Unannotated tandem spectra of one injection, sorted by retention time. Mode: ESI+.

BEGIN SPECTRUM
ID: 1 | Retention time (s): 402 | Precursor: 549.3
| ProductMz | intensity |
| ---: | ---: |
| 70.2 | 5.4 |
| 112.2 | 10.0 |
| 115.2 | 16.8 |
| 121.1 | 8.3 |
| 138.1 | 5.5 |
| 159.1 | 4.4 |
| 175.2 | 13.4 |
| 188.1 | 14.4 |
| 205.1 | 3.6 |
| 235.1 | 6.5 |
| 243.2 | 17.1 |
| 260.1 | 3.0 |
| 295.2 | 12.8 |
| 344.2 | 10.2 |
| 361.2 | 5.6 |
| 363.2 | 14.4 |
| 429.3 | 6.7 |
| 549.3 | 100.0 |
END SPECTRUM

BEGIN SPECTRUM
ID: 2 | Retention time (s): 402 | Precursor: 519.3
| ProductMz | intensity |
| ---: | ---: |
| 70.2 | 6.8 |
| 95.1 | 2.7 |
| 112.2 | 12.9 |
| 115.2 | 15.3 |
| 118.1 | 10.3 |
| 121.1 | 7.4 |
| 138.1 | 6.9 |
| 157.1 | 6.4 |
| 158.1 | 4.8 |
| 175.1 | 20.7 |
| 235.1 | 3.4 |
| 254.2 | 2.0 |
| 271.2 | 3.4 |
| 297.2 | 2.2 |
| 314.2 | 12.0 |
| 331.2 | 6.3 |
| 399.3 | 6.1 |
| 519.3 | 100.0 |
END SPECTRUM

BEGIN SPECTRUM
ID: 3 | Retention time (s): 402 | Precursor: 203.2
| ProductMz | intensity |
| ---: | ---: |
| 81.2 | 9.3 |
| 91.1 | 11.2 |
| 93.2 | 7.7 |
| 95.2 | 15.3 |
| 105.1 | 35.8 |
| 107.2 | 9.9 |
| 109.2 | 14.5 |
| 117.1 | 4.3 |
| 119.2 | 31.4 |
| 121.2 | 6.6 |
| 123.2 | 6.3 |
| 131.2 | 7.0 |
| 133.2 | 22.2 |
| 145.2 | 10.3 |
| 147.2 | 30.4 |
| 161.2 | 13.1 |
| 175.2 | 5.0 |
| 203.2 | 100.0 |
END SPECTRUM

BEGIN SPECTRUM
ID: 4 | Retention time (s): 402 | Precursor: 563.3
| ProductMz | intensity |
| ---: | ---: |
| 84.2 | 12.0 |
| 109.2 | 6.0 |
| 115.2 | 7.3 |
| 121.1 | 8.8 |
| 126.2 | 13.5 |
| 129.2 | 16.2 |
| 138.1 | 12.3 |
| 159.1 | 5.8 |
| 188.1 | 12.9 |
| 189.2 | 21.0 |
| 221.1 | 5.9 |
| 243.2 | 7.1 |
| 257.2 | 24.6 |
| 309.2 | 15.2 |
| 363.2 | 7.7 |
| 377.2 | 19.6 |
| 443.3 | 8.2 |
| 563.3 | 100.0 |
END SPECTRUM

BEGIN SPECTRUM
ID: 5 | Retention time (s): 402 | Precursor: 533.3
| ProductMz | intensity |
| ---: | ---: |
| 84.2 | 18.2 |
| 109.2 | 8.3 |
| 118.1 | 12.4 |
| 126.2 | 18.5 |
| 129.2 | 18.9 |
| 138.1 | 11.7 |
| 157.1 | 6.7 |
| 175.1 | 30.6 |
| 185.1 | 2.5 |
| 246.2 | 3.2 |
| 274.1 | 3.4 |
| 285.2 | 5.5 |
| 311.2 | 17.1 |
| 345.2 | 12.0 |
| 413.3 | 9.8 |
| 533.3 | 100.0 |
END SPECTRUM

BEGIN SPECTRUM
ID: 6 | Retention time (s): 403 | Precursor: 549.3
| ProductMz | intensity |
| ---: | ---: |
| 70.2 | 5.7 |
| 112.2 | 10.2 |
| 115.2 | 16.8 |
| 121.1 | 8.5 |
| 138.1 | 5.4 |
| 159.1 | 4.6 |
| 175.2 | 13.7 |
| 188.1 | 14.4 |
| 205.1 | 3.6 |
| 235.1 | 6.3 |
| 243.2 | 17.7 |
| 295.2 | 12.2 |
| 302.2 | 3.2 |
| 344.2 | 11.2 |
| 361.2 | 5.7 |
| 363.2 | 15.1 |
| 429.3 | 6.4 |
| 549.3 | 100.0 |
END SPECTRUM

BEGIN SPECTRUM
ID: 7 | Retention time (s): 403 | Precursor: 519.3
| ProductMz | intensity |
| ---: | ---: |
| 70.2 | 6.4 |
| 95.1 | 2.7 |
| 112.2 | 12.3 |
| 115.2 | 14.7 |
| 118.1 | 9.9 |
| 121.1 | 7.6 |
| 138.1 | 6.7 |
| 157.1 | 6.3 |
| 158.1 | 4.6 |
| 175.1 | 19.7 |
| 235.1 | 3.1 |
| 271.2 | 3.6 |
| 277.2 | 1.8 |
| 297.2 | 2.2 |
| 314.2 | 11.7 |
| 331.2 | 5.7 |
| 399.3 | 6.1 |
| 519.3 | 100.0 |
END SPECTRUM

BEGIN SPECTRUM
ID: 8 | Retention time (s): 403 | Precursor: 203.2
| ProductMz | intensity |
| ---: | ---: |
| 67.2 | 1.8 |
| 81.2 | 10.9 |
| 91.1 | 11.8 |
| 95.2 | 16.0 |
| 105.1 | 33.1 |
| 107.2 | 12.1 |
| 109.2 | 12.8 |
| 117.1 | 5.2 |
| 119.2 | 31.3 |
| 121.2 | 7.2 |
| 131.2 | 5.5 |
| 133.2 | 21.1 |
| 147.2 | 32.6 |
| 161.2 | 12.1 |
| 175.2 | 4.8 |
| 203.2 | 100.0 |
END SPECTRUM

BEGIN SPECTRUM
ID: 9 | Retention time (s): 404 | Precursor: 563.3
| ProductMz | intensity |
| ---: | ---: |
| 84.2 | 11.9 |
| 109.2 | 5.5 |
| 112.2 | 5.6 |
| 115.2 | 8.0 |
| 126.2 | 13.1 |
| 129.2 | 17.1 |
| 138.1 | 13.1 |
| 175.1 | 5.4 |
| 188.1 | 12.0 |
| 189.2 | 21.5 |
| 243.2 | 7.2 |
| 257.2 | 25.7 |
| 309.2 | 14.9 |
| 363.2 | 7.0 |
| 375.2 | 8.0 |
| 377.2 | 19.2 |
| 443.3 | 8.3 |
| 563.3 | 100.0 |
END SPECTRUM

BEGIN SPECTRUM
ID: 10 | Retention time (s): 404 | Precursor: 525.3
| ProductMz | intensity |
| ---: | ---: |
| 69.2 | 1.1 |
| 84.2 | 18.3 |
| 100.2 | 10.7 |
| 126.2 | 12.8 |
| 129.2 | 7.6 |
| 159.1 | 3.5 |
| 188.1 | 9.7 |
| 193.2 | 4.8 |
| 208.2 | 13.5 |
| 211.2 | 3.1 |
| 236.2 | 6.5 |
| 254.2 | 5.2 |
| 271.2 | 21.9 |
| 339.3 | 21.4 |
| 525.3 | 100.0 |
END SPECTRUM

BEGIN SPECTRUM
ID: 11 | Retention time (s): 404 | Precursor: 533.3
| ProductMz | intensity |
| ---: | ---: |
| 84.2 | 18.4 |
| 86.2 | 1.7 |
| 109.2 | 8.4 |
| 118.1 | 12.5 |
| 126.2 | 17.6 |
| 129.2 | 19.3 |
| 138.1 | 12.5 |
| 157.1 | 6.8 |
| 175.1 | 28.5 |
| 191.1 | 1.5 |
| 246.2 | 4.1 |
| 274.1 | 3.5 |
| 285.2 | 6.1 |
| 311.2 | 15.3 |
| 328.2 | 6.3 |
| 345.2 | 12.8 |
| 413.3 | 8.8 |
| 533.3 | 100.0 |
END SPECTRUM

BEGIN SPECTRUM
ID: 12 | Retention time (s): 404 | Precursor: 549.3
| ProductMz | intensity |
| ---: | ---: |
| 70.2 | 5.5 |
| 112.2 | 10.3 |
| 115.2 | 15.9 |
| 121.1 | 7.9 |
| 138.1 | 5.2 |
| 159.1 | 4.3 |
| 175.2 | 13.2 |
| 188.1 | 13.6 |
| 205.1 | 3.4 |
| 235.1 | 6.0 |
| 243.2 | 16.6 |
| 295.2 | 11.8 |
| 302.2 | 3.1 |
| 344.2 | 9.8 |
| 361.2 | 5.2 |
| 363.2 | 13.5 |
| 429.3 | 6.2 |
| 549.3 | 100.0 |
END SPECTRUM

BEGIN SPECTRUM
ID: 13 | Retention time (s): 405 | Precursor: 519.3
| ProductMz | intensity |
| ---: | ---: |
| 70.2 | 6.1 |
| 95.1 | 2.6 |
| 112.2 | 11.4 |
| 115.2 | 14.0 |
| 118.1 | 9.4 |
| 121.1 | 7.1 |
| 138.1 | 6.5 |
| 157.1 | 6.3 |
| 158.1 | 4.4 |
| 175.1 | 19.1 |
| 235.1 | 3.2 |
| 271.2 | 3.5 |
| 277.2 | 1.8 |
| 297.2 | 2.1 |
| 314.2 | 11.8 |
| 331.2 | 5.6 |
| 399.3 | 5.9 |
| 519.3 | 100.0 |
END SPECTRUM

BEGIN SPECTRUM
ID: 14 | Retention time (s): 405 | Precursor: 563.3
| ProductMz | intensity |
| ---: | ---: |
| 84.2 | 13.0 |
| 109.2 | 5.8 |
| 126.2 | 13.8 |
| 129.2 | 16.3 |
| 138.1 | 12.7 |
| 159.1 | 5.6 |
| 175.1 | 5.6 |
| 188.1 | 12.6 |
| 189.2 | 19.8 |
| 221.1 | 6.6 |
| 243.2 | 7.3 |
| 257.2 | 24.8 |
| 295.2 | 4.5 |
| 309.2 | 15.3 |
| 375.2 | 7.1 |
| 377.2 | 17.7 |
| 443.3 | 9.0 |
| 563.3 | 100.0 |
END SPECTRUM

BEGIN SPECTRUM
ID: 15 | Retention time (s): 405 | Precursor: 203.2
| ProductMz | intensity |
| ---: | ---: |
| 67.2 | 2.4 |
| 81.2 | 13.0 |
| 91.1 | 11.4 |
| 95.2 | 20.4 |
| 105.1 | 34.0 |
| 107.2 | 12.6 |
| 109.2 | 11.8 |
| 117.1 | 2.8 |
| 119.2 | 27.9 |
| 121.2 | 7.2 |
| 131.2 | 4.6 |
| 133.2 | 17.7 |
| 145.2 | 6.5 |
| 147.2 | 30.1 |
| 161.2 | 9.0 |
| 175.2 | 5.1 |
| 203.2 | 100.0 |
END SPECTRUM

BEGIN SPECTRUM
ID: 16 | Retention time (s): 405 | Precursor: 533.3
| ProductMz | intensity |
| ---: | ---: |
| 84.2 | 16.1 |
| 109.2 | 7.1 |
| 118.1 | 13.8 |
| 126.2 | 17.0 |
| 129.2 | 16.9 |
| 138.1 | 12.0 |
| 144.2 | 2.3 |
| 157.1 | 7.7 |
| 175.1 | 26.7 |
| 246.2 | 3.1 |
| 274.1 | 3.1 |
| 285.2 | 5.9 |
| 311.2 | 15.4 |
| 328.2 | 6.6 |
| 345.2 | 11.0 |
| 413.3 | 9.6 |
| 533.3 | 100.0 |
END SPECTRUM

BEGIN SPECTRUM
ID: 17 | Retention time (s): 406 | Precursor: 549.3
| ProductMz | intensity |
| ---: | ---: |
| 70.2 | 5.4 |
| 112.2 | 9.3 |
| 115.2 | 16.1 |
| 121.1 | 7.8 |
| 138.1 | 5.2 |
| 158.1 | 4.2 |
| 175.2 | 12.2 |
| 188.1 | 13.4 |
| 205.1 | 3.4 |
| 235.1 | 6.2 |
| 243.2 | 16.6 |
| 260.1 | 3.0 |
| 295.2 | 12.4 |
| 344.2 | 10.5 |
| 361.2 | 5.5 |
| 363.2 | 14.4 |
| 429.3 | 6.6 |
| 549.3 | 100.0 |
END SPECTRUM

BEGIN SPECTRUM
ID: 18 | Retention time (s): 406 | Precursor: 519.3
| ProductMz | intensity |
| ---: | ---: |
| 70.2 | 5.8 |
| 95.1 | 2.5 |
| 112.2 | 11.3 |
| 115.2 | 14.1 |
| 118.1 | 9.0 |
| 121.1 | 6.7 |
| 138.1 | 5.9 |
| 157.1 | 6.0 |
| 158.1 | 4.6 |
| 175.1 | 18.4 |
| 176.1 | 2.0 |
| 235.1 | 3.2 |
| 271.2 | 3.2 |
| 297.2 | 2.1 |
| 314.2 | 11.7 |
| 331.2 | 5.7 |
| 399.3 | 5.9 |
| 519.3 | 100.0 |
END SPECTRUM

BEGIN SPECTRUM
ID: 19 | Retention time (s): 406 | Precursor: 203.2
| ProductMz | intensity |
| ---: | ---: |
| 67.2 | 1.8 |
| 81.2 | 12.6 |
| 93.2 | 8.0 |
| 95.2 | 20.6 |
| 105.1 | 34.6 |
| 107.2 | 13.4 |
| 109.2 | 13.0 |
| 119.2 | 27.7 |
| 121.2 | 9.3 |
| 131.2 | 5.4 |
| 133.2 | 15.9 |
| 145.2 | 6.6 |
| 147.2 | 28.7 |
| 161.2 | 11.4 |
| 175.2 | 6.0 |
| 201.2 | 3.4 |
| 203.2 | 100.0 |
END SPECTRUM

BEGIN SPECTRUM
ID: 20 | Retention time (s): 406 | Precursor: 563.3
| ProductMz | intensity |
| ---: | ---: |
| 84.2 | 11.5 |
| 109.2 | 5.2 |
| 126.2 | 14.6 |
| 129.2 | 16.9 |
| 138.1 | 11.0 |
| 159.1 | 5.3 |
| 175.1 | 5.0 |
| 188.1 | 13.6 |
| 189.2 | 19.3 |
| 243.2 | 7.2 |
| 257.2 | 23.8 |
| 274.1 | 4.7 |
| 295.2 | 4.4 |
| 309.2 | 15.7 |
| 375.2 | 7.7 |
| 377.2 | 18.2 |
| 443.3 | 9.4 |
| 563.3 | 100.0 |
END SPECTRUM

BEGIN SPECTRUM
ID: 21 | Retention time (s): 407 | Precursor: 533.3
| ProductMz | intensity |
| ---: | ---: |
| 84.2 | 16.6 |
| 109.2 | 6.9 |
| 118.1 | 13.3 |
| 126.2 | 16.2 |
| 129.2 | 19.3 |
| 138.1 | 13.5 |
| 157.1 | 8.1 |
| 175.1 | 30.5 |
| 246.2 | 4.5 |
| 274.1 | 3.1 |
| 285.2 | 5.1 |
| 303.2 | 1.9 |
| 311.2 | 15.4 |
| 328.2 | 6.1 |
| 345.2 | 12.7 |
| 413.3 | 9.1 |
| 533.3 | 100.0 |
END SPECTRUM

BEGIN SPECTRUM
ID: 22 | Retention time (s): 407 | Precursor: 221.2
| ProductMz | intensity |
| ---: | ---: |
| 67.2 | 4.9 |
| 81.2 | 30.4 |
| 95.2 | 51.8 |
| 105.1 | 49.6 |
| 107.2 | 45.7 |
| 119.2 | 43.8 |
| 121.2 | 24.3 |
| 135.2 | 24.6 |
| 147.2 | 40.7 |
| 149.2 | 26.1 |
| 163.2 | 17.6 |
| 203.2 | 100.0 |
| 221.2 | 91.2 |
END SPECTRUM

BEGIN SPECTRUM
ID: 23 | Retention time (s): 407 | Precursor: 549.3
| ProductMz | intensity |
| ---: | ---: |
| 70.2 | 5.3 |
| 112.2 | 9.5 |
| 115.2 | 15.8 |
| 121.1 | 7.8 |
| 138.1 | 5.0 |
| 159.1 | 4.3 |
| 175.2 | 12.4 |
| 188.1 | 13.4 |
| 205.1 | 3.3 |
| 235.1 | 6.4 |
| 243.2 | 16.0 |
| 295.2 | 12.0 |
| 302.2 | 2.8 |
| 344.2 | 10.3 |
| 361.2 | 5.4 |
| 363.2 | 14.5 |
| 429.3 | 6.9 |
| 549.3 | 100.0 |
END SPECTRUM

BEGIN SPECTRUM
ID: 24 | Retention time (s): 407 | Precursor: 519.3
| ProductMz | intensity |
| ---: | ---: |
| 70.2 | 6.1 |
| 95.1 | 2.3 |
| 112.2 | 12.0 |
| 115.2 | 14.2 |
| 118.1 | 9.5 |
| 121.1 | 7.2 |
| 138.1 | 6.6 |
| 157.1 | 6.3 |
| 158.1 | 4.5 |
| 175.1 | 19.3 |
| 176.1 | 2.0 |
| 235.1 | 3.3 |
| 271.2 | 3.3 |
| 297.2 | 2.1 |
| 314.2 | 11.5 |
| 331.2 | 5.9 |
| 399.3 | 5.7 |
| 519.3 | 100.0 |
END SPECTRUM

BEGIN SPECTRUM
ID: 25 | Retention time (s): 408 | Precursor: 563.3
| ProductMz | intensity |
| ---: | ---: |
| 84.2 | 11.5 |
| 109.2 | 5.3 |
| 126.2 | 13.6 |
| 129.2 | 17.4 |
| 138.1 | 11.7 |
| 159.1 | 5.8 |
| 172.2 | 4.6 |
| 188.1 | 14.7 |
| 189.2 | 21.2 |
| 243.2 | 5.6 |
| 257.2 | 25.7 |
| 274.1 | 4.1 |
| 309.2 | 15.2 |
| 341.2 | 4.1 |
| 375.2 | 7.6 |
| 377.2 | 18.5 |
| 443.3 | 8.6 |
| 563.3 | 100.0 |
END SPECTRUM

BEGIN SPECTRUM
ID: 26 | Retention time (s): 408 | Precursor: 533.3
| ProductMz | intensity |
| ---: | ---: |
| 84.2 | 16.0 |
| 109.2 | 6.9 |
| 118.1 | 11.8 |
| 121.1 | 3.9 |
| 126.2 | 16.7 |
| 129.2 | 15.6 |
| 138.1 | 11.0 |
| 157.1 | 7.9 |
| 175.1 | 27.2 |
| 229.1 | 2.0 |
| 246.2 | 3.2 |
| 274.1 | 2.5 |
| 285.2 | 5.7 |
| 311.2 | 15.8 |
| 328.2 | 6.3 |
| 345.2 | 11.6 |
| 413.3 | 9.6 |
| 533.3 | 100.0 |
END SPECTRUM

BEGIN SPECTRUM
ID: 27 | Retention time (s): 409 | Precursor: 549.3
| ProductMz | intensity |
| ---: | ---: |
| 70.2 | 8.7 |
| 112.2 | 16.1 |
| 115.2 | 26.5 |
| 121.1 | 13.8 |
| 138.1 | 8.8 |
| 159.1 | 7.4 |
| 175.2 | 21.4 |
| 188.1 | 23.0 |
| 205.1 | 6.0 |
| 235.1 | 10.6 |
| 243.2 | 28.0 |
| 295.2 | 21.5 |
| 302.2 | 5.2 |
| 344.2 | 19.3 |
| 361.2 | 10.8 |
| 363.2 | 26.9 |
| 429.3 | 13.3 |
| 549.3 | 100.0 |
END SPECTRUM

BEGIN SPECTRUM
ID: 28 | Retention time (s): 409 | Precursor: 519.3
| ProductMz | intensity |
| ---: | ---: |
| 70.2 | 6.0 |
| 95.1 | 2.7 |
| 112.2 | 12.0 |
| 115.2 | 14.1 |
| 118.1 | 9.4 |
| 121.1 | 7.1 |
| 138.1 | 6.2 |
| 157.1 | 6.1 |
| 158.1 | 4.3 |
| 175.1 | 18.4 |
| 176.1 | 1.9 |
| 235.1 | 3.0 |
| 271.2 | 3.3 |
| 297.2 | 1.9 |
| 314.2 | 11.6 |
| 331.2 | 5.7 |
| 399.3 | 5.8 |
| 519.3 | 100.0 |
END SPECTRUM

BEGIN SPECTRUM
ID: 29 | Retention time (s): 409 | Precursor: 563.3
| ProductMz | intensity |
| ---: | ---: |
| 84.2 | 12.4 |
| 109.2 | 5.8 |
| 126.2 | 13.1 |
| 129.2 | 17.1 |
| 138.1 | 10.2 |
| 159.1 | 4.9 |
| 172.2 | 4.8 |
| 188.1 | 12.9 |
| 189.2 | 21.4 |
| 205.1 | 4.1 |
| 257.2 | 25.5 |
| 309.2 | 16.0 |
| 341.2 | 4.3 |
| 358.2 | 3.9 |
| 375.2 | 7.9 |
| 377.2 | 18.1 |
| 443.3 | 8.1 |
| 563.3 | 100.0 |
END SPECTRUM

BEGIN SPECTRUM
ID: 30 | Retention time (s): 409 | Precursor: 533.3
| ProductMz | intensity |
| ---: | ---: |
| 84.2 | 17.2 |
| 109.2 | 7.3 |
| 118.1 | 11.6 |
| 121.1 | 4.3 |
| 126.2 | 18.2 |
| 129.2 | 16.5 |
| 138.1 | 12.3 |
| 157.1 | 8.3 |
| 175.1 | 30.5 |
| 229.1 | 2.2 |
| 246.2 | 3.6 |
| 274.1 | 3.1 |
| 285.2 | 7.4 |
| 311.2 | 15.3 |
| 328.2 | 6.8 |
| 345.2 | 12.8 |
| 413.3 | 10.6 |
| 533.3 | 100.0 |
END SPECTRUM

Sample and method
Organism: Streptomyces sp.
Sample: strain: SCSIO 001680 (strain 63); material: culture supernatant and cell pellet extract; medium: R5A; method: positive mode LC-MS/MS; time: 6 days
Data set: Streptomyces sp. SCSIO 001680 associated with nudibranch
MassIVE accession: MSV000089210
